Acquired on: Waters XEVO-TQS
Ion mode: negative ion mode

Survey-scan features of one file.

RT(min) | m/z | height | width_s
7.21 | 62.083 | 6.9e6 | 10
7.21 | 310.416 | 6.3e6 | 33
7.24 | 156.223 | 1.7e7 | 14
7.24 | 258.102 | 6.3e6 | 18
7.27 | 158.272 | 1.2e7 | 20
7.31 | 297.610 | 9.9e6 | 55
7.31 | 828.677 | 6.2e6 | 12
7.31 | 805.822 | 5.4e6 | 16
7.34 | 247.729 | 6.1e6 | 10
7.34 | 806.014 | 5.3e6 | 12
7.41 | 257.718 | 8.1e6 | 47
7.48 | 277.120 | 3.1e7 | 8
7.48 | 277.248 | 2.4e7 | 6
7.48 | 276.800 | 2.1e7 | 10
7.48 | 255.541 | 1.1e7 | 51
7.48 | 255.285 | 8.4e6 | 37
7.51 | 226.982 | 1.3e7 | 45
7.51 | 227.110 | 1.2e7 | 41
7.51 | 255.413 | 1.1e7 | 51
7.51 | 255.669 | 1.1e7 | 63
7.51 | 255.925 | 1.1e7 | 59
7.51 | 255.989 | 1.0e7 | 61
7.51 | 715.428 | 1.0e7 | 63
7.51 | 255.733 | 9.5e6 | 71
7.51 | 256.117 | 9.2e6 | 57
7.51 | 806.462 | 7.1e6 | 29
7.51 | 715.876 | 6.6e6 | 14
7.51 | 742.764 | 6.5e6 | 20
7.51 | 806.526 | 6.1e6 | 31
7.51 | 740.459 | 6.1e6 | 24
7.51 | 257.590 | 6.0e6 | 59
7.55 | 135.282 | 1.9e7 | 14
7.55 | 715.044 | 1.8e7 | 45
7.55 | 226.918 | 9.2e6 | 39
7.55 | 806.078 | 8.7e6 | 49
7.55 | 716.068 | 8.0e6 | 18
7.55 | 740.395 | 6.3e6 | 29
7.58 | 179.340 | 1.1e7 | 12
7.58 | 740.267 | 8.3e6 | 39
7.58 | 715.812 | 8.2e6 | 35
7.58 | 311.953 | 8.1e6 | 37
7.58 | 806.270 | 7.6e6 | 39
7.61 | 135.346 | 1.0e7 | 8
7.61 | 806.014 | 7.6e6 | 31
7.61 | 805.950 | 7.2e6 | 31
7.61 | 179.404 | 7.2e6 | 10
7.61 | 740.331 | 7.0e6 | 27
7.65 | 253.684 | 3.0e7 | 12
7.65 | 253.748 | 2.4e7 | 10
7.65 | 326.231 | 2.4e7 | 8
7.65 | 326.295 | 2.4e7 | 10
7.65 | 253.812 | 1.8e7 | 18
7.65 | 713.955 | 1.3e7 | 65
7.65 | 253.876 | 1.3e7 | 20
7.65 | 715.364 | 1.2e7 | 57
7.65 | 156.287 | 1.2e7 | 14
7.65 | 253.940 | 1.0e7 | 43
7.65 | 713.892 | 9.1e6 | 63
7.65 | 715.940 | 8.2e6 | 53
7.65 | 715.748 | 7.9e6 | 41
7.65 | 213.343 | 7.4e6 | 10
7.68 | 715.556 | 9.2e6 | 57
7.75 | 715.620 | 7.9e6 | 61
7.82 | 224.421 | 9.8e6 | 12
7.82 | 226.534 | 8.2e6 | 71
7.82 | 224.357 | 7.1e6 | 10
7.88 | 157.312 | 1.0e7 | 37
7.88 | 224.485 | 8.8e6 | 100
7.88 | 715.684 | 8.7e6 | 47
7.88 | 805.822 | 8.3e6 | 31
7.92 | 180.941 | 2.2e7 | 59
7.92 | 180.685 | 2.0e7 | 61
7.92 | 158.272 | 1.3e7 | 24
7.92 | 805.758 | 6.7e6 | 41
7.92 | 225.189 | 6.6e6 | 39
7.92 | 805.886 | 6.2e6 | 12
7.95 | 169.479 | 1.8e7 | 12
7.95 | 181.261 | 1.4e7 | 16
7.95 | 213.279 | 9.4e6 | 39
7.95 | 135.282 | 9.4e6 | 12
7.95 | 61.827 | 8.2e6 | 10
7.95 | 716.004 | 7.7e6 | 53
7.95 | 135.346 | 7.3e6 | 8
7.95 | 159.809 | 7.1e6 | 14
7.95 | 180.301 | 6.4e6 | 16
7.99 | 180.493 | 1.6e7 | 55
7.99 | 168.390 | 1.3e7 | 49
7.99 | 179.340 | 1.3e7 | 12
7.99 | 169.543 | 1.2e7 | 10
7.99 | 137.139 | 7.4e6 | 10
7.99 | 248.241 | 6.3e6 | 12
8.02 | 157.824 | 2.4e7 | 133
8.02 | 181.005 | 2.1e7 | 61
8.02 | 180.557 | 1.9e7 | 67
8.02 | 179.404 | 1.1e7 | 10
8.02 | 806.142 | 1.0e7 | 61
8.02 | 181.325 | 9.8e6 | 10
8.02 | 213.151 | 9.8e6 | 63
8.02 | 249.714 | 8.2e6 | 14
8.02 | 249.970 | 6.0e6 | 18
8.05 | 157.376 | 1.4e7 | 53
8.05 | 155.326 | 1.0e7 | 65
8.09 | 135.410 | 1.5e7 | 35
8.09 | 224.677 | 1.4e7 | 24
8.09 | 224.741 | 1.3e7 | 45
8.09 | 180.365 | 1.2e7 | 51
8.09 | 226.790 | 1.1e7 | 49
8.09 | 715.492 | 1.1e7 | 67
8.09 | 226.598 | 9.4e6 | 82
8.12 | 178.316 | 1.6e7 | 12
8.12 | 226.726 | 1.1e7 | 49
8.16 | 247.601 | 1.6e7 | 27
8.16 | 247.665 | 1.4e7 | 37
8.16 | 247.729 | 1.4e7 | 31
8.16 | 247.473 | 1.4e7 | 18
8.16 | 247.921 | 1.3e7 | 49
8.16 | 247.537 | 1.3e7 | 29
8.16 | 224.805 | 1.3e7 | 57
8.16 | 247.857 | 1.3e7 | 49
8.16 | 247.409 | 1.2e7 | 31
8.16 | 224.549 | 1.1e7 | 114
8.16 | 224.933 | 1.1e7 | 51
8.16 | 226.534 | 9.0e6 | 12
8.26 | 475.989 | 3.2e7 | 8
8.26 | 180.621 | 2.6e7 | 55
8.26 | 474.772 | 2.6e7 | 12
8.26 | 476.053 | 2.5e7 | 10
8.26 | 476.117 | 2.3e7 | 10
8.26 | 181.133 | 2.1e7 | 57
8.26 | 476.565 | 1.9e7 | 10
8.26 | 180.429 | 1.8e7 | 33
8.26 | 740.331 | 1.5e7 | 22
8.29 | 834.118 | 3.2e7 | 20
8.29 | 178.572 | 3.1e7 | 65
8.29 | 178.508 | 3.1e7 | 45
8.29 | 155.967 | 2.9e7 | 82
8.29 | 178.380 | 2.8e7 | 57
8.29 | 157.952 | 2.7e7 | 61
8.29 | 156.095 | 2.7e7 | 84
8.29 | 178.444 | 2.7e7 | 65
8.29 | 833.990 | 2.6e7 | 20
8.29 | 834.886 | 2.6e7 | 16
8.29 | 835.270 | 2.5e7 | 18
8.29 | 834.822 | 2.5e7 | 18
8.29 | 834.950 | 2.5e7 | 20
8.29 | 157.888 | 2.4e7 | 61
8.29 | 834.758 | 2.3e7 | 18
8.29 | 180.813 | 2.2e7 | 55
8.29 | 179.276 | 2.2e7 | 37
8.29 | 180.749 | 2.1e7 | 63
8.29 | 157.440 | 2.1e7 | 59
8.29 | 180.877 | 2.1e7 | 61
8.29 | 835.590 | 2.1e7 | 14
8.29 | 158.208 | 1.9e7 | 18
8.29 | 715.108 | 1.9e7 | 29
8.29 | 181.197 | 1.8e7 | 16
8.29 | 835.526 | 1.8e7 | 22
8.29 | 740.459 | 1.8e7 | 18
8.29 | 740.651 | 1.7e7 | 12
8.29 | 740.587 | 1.6e7 | 16
8.29 | 740.395 | 1.6e7 | 29
8.29 | 835.655 | 1.5e7 | 20
8.29 | 156.287 | 1.5e7 | 31
8.29 | 213.023 | 1.4e7 | 31
8.29 | 740.075 | 1.4e7 | 8
8.29 | 740.203 | 1.4e7 | 16
8.29 | 740.011 | 1.3e7 | 10
8.33 | 155.647 | 3.2e7 | 82
8.33 | 834.502 | 3.0e7 | 27
8.33 | 834.438 | 3.0e7 | 27
8.33 | 155.711 | 3.0e7 | 84
8.33 | 835.014 | 3.0e7 | 16
8.33 | 834.054 | 3.0e7 | 20
8.33 | 744.172 | 2.9e7 | 18
8.33 | 155.454 | 2.8e7 | 57
8.33 | 835.142 | 2.8e7 | 16
8.33 | 158.016 | 2.8e7 | 61
8.33 | 835.206 | 2.7e7 | 18
8.33 | 158.080 | 2.7e7 | 61
8.33 | 801.853 | 2.7e7 | 16
8.33 | 157.632 | 2.7e7 | 65
8.33 | 835.334 | 2.7e7 | 16
8.33 | 158.144 | 2.7e7 | 59
8.33 | 744.364 | 2.5e7 | 24
8.33 | 157.696 | 2.4e7 | 86
8.33 | 157.568 | 2.4e7 | 77
8.33 | 157.760 | 2.4e7 | 90
8.33 | 157.504 | 2.2e7 | 61
8.33 | 181.069 | 2.1e7 | 41
8.33 | 835.462 | 2.1e7 | 27
8.33 | 156.223 | 1.9e7 | 37
8.33 | 740.523 | 1.8e7 | 20
8.33 | 820.418 | 1.8e7 | 45
8.33 | 820.546 | 1.7e7 | 10
8.33 | 820.482 | 1.5e7 | 45
8.33 | 835.718 | 1.5e7 | 16
8.33 | 740.139 | 1.4e7 | 16
8.33 | 806.014 | 1.4e7 | 14
8.36 | 155.903 | 3.2e7 | 84
8.36 | 155.839 | 3.1e7 | 86
